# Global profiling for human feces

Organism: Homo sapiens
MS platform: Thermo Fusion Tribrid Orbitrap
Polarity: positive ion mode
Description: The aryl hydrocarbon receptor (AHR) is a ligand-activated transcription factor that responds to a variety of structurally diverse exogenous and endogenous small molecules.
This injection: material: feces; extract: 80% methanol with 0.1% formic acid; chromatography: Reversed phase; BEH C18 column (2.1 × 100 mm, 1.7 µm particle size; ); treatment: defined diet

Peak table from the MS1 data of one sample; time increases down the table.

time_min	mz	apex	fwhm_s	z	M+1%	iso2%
2.32	234.1237	1.6e5	7	-	-	-
2.32	205.0972	1.4e5	20	-	-	-
2.32	238.0711	1.3e5	13	-	-	-
2.32	173.0922	1.2e5	16	-	-	-
2.32	234.1337	1.2e5	12	-	-	-
2.32	308.1241	1.1e5	6	-	-	-
2.32	195.0765	9.2e4	10	-	-	-
2.34	281.1596	1.2e6	6	-	-	-
2.34	162.0551	9.8e5	8	-	-	-
2.34	190.1228	9.3e5	5	-	-	-
2.34	197.1286	6.7e5	8	-	-	-
2.34	269.1497	5.5e5	7	-	-	-
2.34	177.0484	4.3e5	6	-	-	-
2.34	223.1177	4.2e5	8	-	-	-
2.34	240.1020	3.6e5	5	-	-	-
2.34	280.1181	3.2e5	9	-	-	-
2.34	306.0973	3.1e5	5	-	-	-
2.34	318.2025	2.2e5	4	-	-	-
2.34	211.0715	1.7e5	6	-	-	-
2.34	189.1235	1.2e5	7	-	-	-
2.34	102.0633	1.0e5	27	-	-	-
2.36	288.1231	4.9e5	6	-	-	-
2.36	220.0969	3.8e5	19	-	-	-
2.36	255.1453	3.8e5	6	-	-	-
2.36	241.1547	3.7e5	7	-	-	-
2.36	139.0392	2.9e5	19	-	-	-
2.36	250.0745	2.9e5	5	-	-	-
2.36	332.1818	2.5e5	5	-	-	-
2.36	317.1357	1.8e5	5	-	-	-
2.36	325.1758	1.5e5	19	-	-	-
2.36	328.1392	1.5e5	38	-	-	-
2.36	315.1705	1.3e5	5	-	-	-
2.36	209.0446	1.3e5	6	-	-	-
2.36	271.1653	1.2e5	14	-	-	-
2.36	135.0443	1.1e5	13	-	-	-
2.38	173.1650	8.5e5	7	-	-	-
2.38	136.1123	7.5e5	6	-	-	-
2.38	323.1604	3.9e5	9	-	-	-
2.38	160.1334	3.8e5	8	-	-	-
2.38	201.1123	1.9e5	10	-	-	-
2.38	266.0660	1.5e5	6	-	-	-
2.38	187.0966	1.5e5	18	-	-	-
2.38	148.0759	1.4e5	70	-	-	-
2.38	300.1443	1.2e5	13	-	-	-
2.40	107.0494	1.2e6	7	-	-	-
2.40	149.0599	1.1e6	7	-	-	-
2.40	462.2338	8.9e5	5	-	-	-
2.40	91.0545	6.6e5	10	-	-	-
2.40	184.1082	6.0e5	5	-	-	-
2.40	118.0654	5.8e5	7	-	-	-
2.40	93.0702	5.3e5	13	-	-	-
2.40	170.1289	3.7e5	7	-	-	-
2.40	178.2798	2.5e5	34	-	-	-
2.40	121.0781	2.0e5	5	-	-	-
2.40	167.0835	2.0e5	5	-	-	-
2.40	77.0389	1.4e5	5	-	-	-
2.40	246.0973	1.1e5	7	-	-	-
2.42	164.1072	1.0e6	8	-	-	-
2.42	292.1545	9.1e5	7	-	-	-
2.42	211.1190	6.6e5	6	-	-	-
2.42	79.0545	6.5e5	8	-	-	-
2.42	363.1413	4.3e5	4	-	-	-
2.42	198.0986	3.9e5	5	-	-	-
2.42	258.1337	3.9e5	8	-	-	-
2.42	264.1344	2.6e5	5	-	-	-
2.42	318.1660	1.9e5	7	-	-	-
2.42	334.1286	1.5e5	21	-	-	-
2.42	300.1919	9.7e4	5	-	-	-
2.44	113.0600	8.7e5	132	-	-	-
2.44	109.0287	8.2e5	19	-	-	-
2.44	226.1187	2.3e5	7	-	-	-
2.44	252.0901	2.0e5	6	-	-	-
2.44	327.1553	1.1e5	15	-	-	-
2.46	195.1493	4.3e5	7	-	-	-
2.46	304.1180	3.3e5	7	-	-	-
2.46	220.0606	2.8e5	3	-	-	-
2.46	301.1395	2.4e5	20	-	-	-
2.46	239.0915	1.9e5	26	-	-	-
2.46	199.1442	1.7e5	20	-	-	-
2.46	281.1134	1.6e5	9	-	-	-
2.46	248.1129	1.6e5	5	-	-	-
2.46	244.0969	1.5e5	15	-	-	-
2.46	328.1502	1.5e5	6	-	-	-
2.46	101.0727	1.4e5	7	-	-	-
2.46	377.1921	1.2e5	7	-	-	-
2.46	275.1603	1.1e5	9	-	-	-
2.46	229.1548	1.1e5	30	-	-	-
2.46	199.1806	1.0e5	6	-	-	-
2.46	314.1235	9.4e4	14	-	-	-
2.48	160.0970	1.3e6	7	-	-	-
2.48	217.1548	9.8e5	6	-	-	-
2.48	183.0653	6.8e5	8	-	-	-
2.48	167.0704	6.6e5	30	-	-	-
2.48	187.1442	6.6e5	9	-	-	-
2.48	295.1290	5.3e5	8	-	-	-
2.48	165.0548	4.7e5	9	-	-	-
2.48	125.0712	4.3e5	31	-	-	-
2.48	100.0778	3.9e5	7	-	-	-
2.48	288.1919	2.1e5	5	-	-	-
2.48	250.1439	1.9e5	32	-	-	-
2.48	308.1719	1.8e5	6	-	-	-
2.48	180.1384	1.8e5	14	-	-	-
2.48	116.0426	1.7e5	9	-	-	-
2.48	260.1970	1.5e5	9	-	-	-
2.48	222.0874	1.4e5	5	-	-	-
2.48	163.0391	1.4e5	7	-	-	-
2.48	263.1027	1.4e5	20	-	-	-
2.48	221.0810	1.1e5	7	-	-	-
2.48	265.1549	9.9e4	5	-	-	-
2.49	230.0483	6.3e5	6	-	-	-
2.49	209.0922	4.8e5	8	-	-	-
2.49	100.0774	4.8e5	11	-	-	-
2.49	100.0783	2.3e5	6	-	-	-
2.49	339.1665	1.6e5	6	-	-	-
2.49	308.1494	1.2e5	36	-	-	-
2.49	191.0816	1.1e5	28	-	-	-
2.49	348.1766	1.0e5	10	-	-	-
2.51	261.1334	1.3e6	8	1	14	-
2.51	168.0545	6.8e5	15	-	-	-
2.51	243.1228	6.7e5	11	-	-	-
2.51	314.1811	5.9e5	8	-	-	-
2.51	150.0552	4.3e5	9	-	-	-
2.51	354.2024	2.5e5	5	-	-	-
2.51	161.0810	2.2e5	12	-	-	-
2.51	342.1549	2.1e5	12	-	-	-
2.51	296.1706	1.9e5	16	-	-	-
2.51	316.1280	1.8e5	6	-	-	-
2.51	286.1762	1.8e5	22	-	-	-
2.51	284.1970	1.7e5	5	-	-	-
2.51	335.1104	1.6e5	18	-	-	-
2.51	250.0745	1.3e5	5	-	-	-
2.53	183.0766	1.1e6	11	-	-	-
2.53	176.0708	5.3e5	7	-	-	-
2.53	279.1440	4.5e5	9	-	-	-
2.53	246.1337	2.6e5	9	-	-	-
2.53	134.0967	1.7e5	20	-	-	-
2.53	195.0765	1.3e5	8	-	-	-
2.53	225.0871	1.2e5	8	-	-	-
2.55	190.0500	1.4e6	7	-	-	-
2.55	260.1606	1.2e6	5	-	-	-
2.55	246.1450	1.1e6	7	-	-	-
2.55	275.1967	1.1e6	6	-	-	-
2.55	213.0983	6.6e5	15	-	-	-
2.55	242.1500	6.5e5	6	-	-	-
2.55	264.0728	4.0e5	5	-	-	-
2.55	174.1490	3.8e5	5	-	-	-
2.55	185.1034	3.5e5	17	-	-	-
2.55	229.1184	3.3e5	12	-	-	-
2.55	271.0814	3.2e5	12	-	-	-
2.55	210.1602	2.9e5	7	-	-	-
2.55	357.1770	2.8e5	5	-	-	-
2.55	230.0426	2.7e5	5	-	-	-
2.55	304.1657	2.1e5	5	-	-	-
2.55	285.1082	1.8e5	28	-	-	-
2.55	305.1496	1.6e5	25	-	-	-
2.55	228.1343	1.5e5	25	-	-	-
2.55	256.1292	1.5e5	16	-	-	-
2.55	144.0208	1.3e5	5	-	-	-
2.55	222.1489	1.3e5	13	-	-	-
2.55	313.1396	1.2e5	11	-	-	-
2.55	141.1024	1.2e5	6	-	-	-
2.55	339.1551	1.1e5	6	-	-	-
2.55	176.1283	1.1e5	8	-	-	-
2.55	200.1394	1.0e5	7	-	-	-
2.55	242.1388	1.0e5	24	-	-	-
2.57	138.0552	1.2e6	7	-	-	-
2.57	284.1242	5.5e5	6	-	-	-
2.57	232.0969	1.7e5	77	-	-	-
2.57	371.1923	1.5e5	5	-	-	-
2.57	219.1129	1.5e5	54	-	-	-
2.57	228.1061	1.5e5	9	-	-	-
2.57	322.1286	1.4e5	138	-	-	-
2.57	350.1710	1.3e5	5	-	-	-
2.57	282.1550	1.3e5	17	-	-	-
2.59	311.1351	8.0e5	4	-	-	-
2.59	206.0449	5.3e5	12	-	-	-
2.59	223.1442	4.6e5	14	-	-	-
2.59	157.1337	4.0e5	7	-	-	-
2.59	201.1472	2.1e5	6	-	-	-
2.59	434.2248	1.9e5	6	-	-	-
2.59	332.1817	1.8e5	10	-	-	-
2.59	341.1355	1.6e5	6	-	-	-
2.59	178.0500	1.4e5	11	-	-	-
2.59	286.1287	1.2e5	70	-	-	-
2.59	177.1388	1.1e5	6	-	-	-
2.59	325.1395	1.0e5	22	-	-	-
2.61	208.1333	6.3e5	8	-	-	-
2.61	235.1078	4.6e5	6	-	-	-
2.61	182.0449	2.5e5	6	-	-	-
2.61	201.0952	2.3e5	10	-	-	-
2.61	252.1343	2.2e5	5	-	-	-
2.61	190.1439	2.2e5	10	-	-	-
2.61	331.1977	1.8e5	5	-	-	-
2.61	240.1343	1.8e5	19	-	-	-
2.61	290.1711	1.5e5	7	-	-	-
2.61	335.1239	1.4e5	7	-	-	-
2.61	338.1235	1.3e5	28	-	-	-
2.63	261.0983	9.6e5	5	-	-	-
2.63	225.1235	4.8e5	15	-	-	-
2.63	332.1494	2.6e5	10	-	-	-
